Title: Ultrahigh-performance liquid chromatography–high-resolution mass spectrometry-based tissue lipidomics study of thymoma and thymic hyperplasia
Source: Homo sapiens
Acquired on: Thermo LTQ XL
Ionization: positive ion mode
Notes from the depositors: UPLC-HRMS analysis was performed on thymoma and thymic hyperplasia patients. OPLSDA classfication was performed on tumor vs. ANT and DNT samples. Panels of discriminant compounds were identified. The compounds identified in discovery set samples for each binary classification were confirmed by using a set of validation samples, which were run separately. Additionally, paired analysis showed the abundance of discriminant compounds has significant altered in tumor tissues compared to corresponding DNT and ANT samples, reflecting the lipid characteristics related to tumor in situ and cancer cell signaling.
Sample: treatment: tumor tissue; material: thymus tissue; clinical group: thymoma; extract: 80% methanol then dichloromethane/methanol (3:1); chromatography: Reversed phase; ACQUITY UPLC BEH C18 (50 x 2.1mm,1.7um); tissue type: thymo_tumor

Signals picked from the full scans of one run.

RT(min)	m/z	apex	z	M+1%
6.71	703.867	1.4e4	3	80
6.71	708.704	1.3e4	-	-
6.71	607.611	1.2e4	1	57
6.71	704.029	1.2e4	3	104
6.71	704.750	1.1e4	2	84
6.71	890.588	1.1e4	-	-
6.72	703.503	5.8e4	-	-
6.72	703.855	2.0e4	2	70
6.74	768.589	3.5e4	1	40
6.74	863.643	2.7e4	-	-
6.74	748.525	1.3e4	-	-
6.75	703.626	6.0e4	-	-
6.75	196.821	3.4e4	-	-
6.75	812.539	3.3e4	-	-
6.75	185.376	2.4e4	-	-
6.75	796.580	2.4e4	1	48
6.75	755.552	1.6e4	2	79
6.77	185.492	1.3e4	-	-
6.78	783.534	1.2e5	1	52
6.78	196.823	4.3e4	-	-
6.78	784.533	3.3e4	-	-
6.78	732.517	3.0e4	-	-
6.78	888.592	1.9e4	1	40
6.78	783.326	1.2e4	-	-
6.80	782.397	3.4e4	3	120
6.80	782.807	2.7e4	1	63
6.80	732.585	2.7e4	-	-
6.80	782.859	2.6e4	1	67
6.80	518.489	1.8e4	1	53
6.80	785.684	1.2e4	-	-
6.81	782.387	4.9e4	3	83
6.81	783.492	4.7e4	-	-
6.81	783.378	2.7e4	2	52
6.81	783.010	1.5e4	-	-
6.81	783.912	1.4e4	-	-
6.81	785.737	1.2e4	-	-
6.83	818.601	5.2e4	1	52
6.83	196.817	4.8e4	-	-
6.83	782.311	3.1e4	2	127
6.83	794.821	2.5e4	-	-
6.83	782.116	2.5e4	1	50
6.83	782.824	2.4e4	3	71
6.83	174.018	1.6e4	-	-
6.83	788.966	1.5e4	-	-
6.83	782.019	1.4e4	-	-
6.83	196.898	1.3e4	-	-
6.83	781.947	1.3e4	3	150
6.84	783.637	8.5e4	1	30
6.84	783.694	5.3e4	-	-
6.84	195.770	4.4e4	-	-
6.84	198.707	3.6e4	-	-
6.84	785.119	2.7e4	1	54
6.84	782.172	2.4e4	-	-
6.84	782.922	2.4e4	1	70
6.84	782.226	2.4e4	1	54
6.84	784.679	2.3e4	-	-
6.84	782.841	2.2e4	3	92
6.84	782.907	2.2e4	2	121
6.84	783.022	2.1e4	-	-
6.84	782.213	2.0e4	-	-
6.84	198.703	2.0e4	-	-
6.84	783.083	1.8e4	-	-
6.84	783.133	1.6e4	-	-
6.84	782.161	1.6e4	-	-
6.84	782.134	1.6e4	-	-
6.84	782.002	1.5e4	-	-
6.84	782.036	1.4e4	-	-
6.84	785.441	1.4e4	-	-
6.84	783.290	1.3e4	2	127
6.84	781.930	1.3e4	3	211
6.84	784.799	1.3e4	-	-
6.86	785.596	5.0e4	-	-
6.86	783.710	4.2e4	-	-
6.86	783.761	3.4e4	1	34
6.86	781.574	2.6e4	-	-
6.86	782.891	2.4e4	2	75
6.86	785.201	2.3e4	-	-
6.86	782.866	2.3e4	3	74
6.86	820.522	2.0e4	-	-
6.86	784.083	1.9e4	1	76
6.86	783.959	1.7e4	3	77
6.86	783.827	1.6e4	1	78
6.86	784.748	1.4e4	3	101
6.86	198.698	1.3e4	-	-
6.86	784.811	1.2e4	-	-
6.87	195.645	8.1e4	2	17
6.87	804.548	6.5e4	1	54
6.87	782.288	4.2e4	2	64
6.87	782.359	3.8e4	3	151
6.87	195.895	3.5e4	-	-
6.87	782.301	3.4e4	2	115
6.87	732.523	3.0e4	-	-
6.87	782.850	3.0e4	2	56
6.87	782.243	2.7e4	2	143
6.87	793.557	2.5e4	2	74
6.87	782.986	2.5e4	1	55
6.87	783.835	2.4e4	1	61
6.87	782.149	2.0e4	-	-
6.87	782.945	2.0e4	1	65
6.87	783.817	1.8e4	-	-
6.87	783.871	1.8e4	-	-
6.87	782.966	1.7e4	3	83
6.87	782.124	1.7e4	-	-
6.87	965.765	1.6e4	-	-
6.87	782.099	1.5e4	-	-
6.87	785.229	1.4e4	-	-
6.87	784.964	1.4e4	-	-
6.87	776.622	1.3e4	-	-
6.87	755.606	1.3e4	-	-
6.87	781.919	1.2e4	-	-
6.87	241.444	1.1e4	-	-
6.89	782.482	1.1e5	1	48
6.89	782.450	6.4e4	3	92
6.89	782.376	5.7e4	3	100
6.89	782.415	5.2e4	3	96
6.89	783.467	3.9e4	1	38
6.89	782.325	3.7e4	1	31
6.89	783.683	3.7e4	-	-
6.89	783.451	3.4e4	3	83
6.89	198.705	3.2e4	-	-
6.89	782.266	2.6e4	-	-
6.89	716.566	2.5e4	-	-
6.89	429.232	2.2e4	-	-
6.89	618.091	1.6e4	-	-
6.89	785.245	1.5e4	-	-
6.89	782.106	1.4e4	-	-
6.89	776.254	1.2e4	-	-
6.89	315.356	1.2e4	-	-
6.90	782.659	9.0e4	1	61
6.90	196.820	4.5e4	-	-
6.90	783.744	2.8e4	-	-
6.90	198.857	2.4e4	-	-
6.90	782.332	2.4e4	1	71
6.90	786.594	2.3e4	-	-
6.90	782.906	2.2e4	2	143
6.90	784.506	2.2e4	-	-
6.90	782.198	2.1e4	-	-
6.90	782.182	2.0e4	-	-
6.90	784.701	2.0e4	-	-
6.90	782.877	1.9e4	2	103
6.90	782.081	1.7e4	-	-
6.90	782.056	1.6e4	-	-
6.90	783.972	1.5e4	2	101
6.92	808.458	2.7e4	-	-
6.92	782.816	2.7e4	-	-
6.92	782.228	1.8e4	-	-
6.92	898.535	1.7e4	-	-
6.92	822.597	1.5e4	-	-
6.92	782.953	1.5e4	-	-
6.93	783.434	2.7e4	-	-
6.93	809.508	2.5e4	1	40
6.93	784.520	2.5e4	-	-
6.93	786.523	1.7e4	-	-
6.93	198.979	1.4e4	-	-
6.93	807.070	1.4e4	-	-
6.93	184.169	1.3e4	-	-
6.95	808.327	1.9e4	2	56
6.95	176.685	1.4e4	-	-
6.95	176.797	1.4e4	-	-
6.95	821.524	1.2e4	-	-
6.96	809.542	9.3e4	1	21
6.96	732.587	6.9e4	-	-
6.96	202.148	4.2e4	-	-
6.96	198.710	3.7e4	-	-
6.96	884.612	3.3e4	1	71
6.96	733.525	2.9e4	-	-
6.96	742.573	2.8e4	1	51
6.96	202.399	2.1e4	-	-
6.96	813.543	1.8e4	-	-
6.96	198.985	1.2e4	-	-
6.96	847.544	1.2e4	-	-
6.96	734.579	1.2e4	-	-
6.98	830.563	4.1e4	-	-
6.98	782.458	4.1e4	1	53
6.98	792.571	3.1e4	1	65
6.98	429.240	1.7e4	-	-
6.98	808.313	1.4e4	2	111
6.98	809.724	1.2e4	-	-
6.99	808.650	6.6e4	1	51
6.99	808.483	4.5e4	1	48
6.99	732.613	3.0e4	1	40
6.99	732.503	2.6e4	-	-
6.99	783.526	2.4e4	-	-
6.99	732.649	2.0e4	-	-
6.99	808.855	1.5e4	-	-
7.00	808.536	5.9e4	-	-
7.00	808.518	5.5e4	1	47
7.00	808.669	4.3e4	1	47
7.00	754.574	4.0e4	1	46
7.00	733.585	3.6e4	-	-
7.00	733.594	2.5e4	-	-
7.00	754.536	2.1e4	-	-
7.00	809.499	1.8e4	-	-
7.00	808.354	1.6e4	3	225
7.00	809.710	1.6e4	-	-
7.00	846.538	1.2e4	-	-
7.02	102.127	1.2e5	-	-
7.02	928.587	8.2e4	1	57
7.02	704.521	3.3e4	1	40
7.02	831.566	2.5e4	-	-
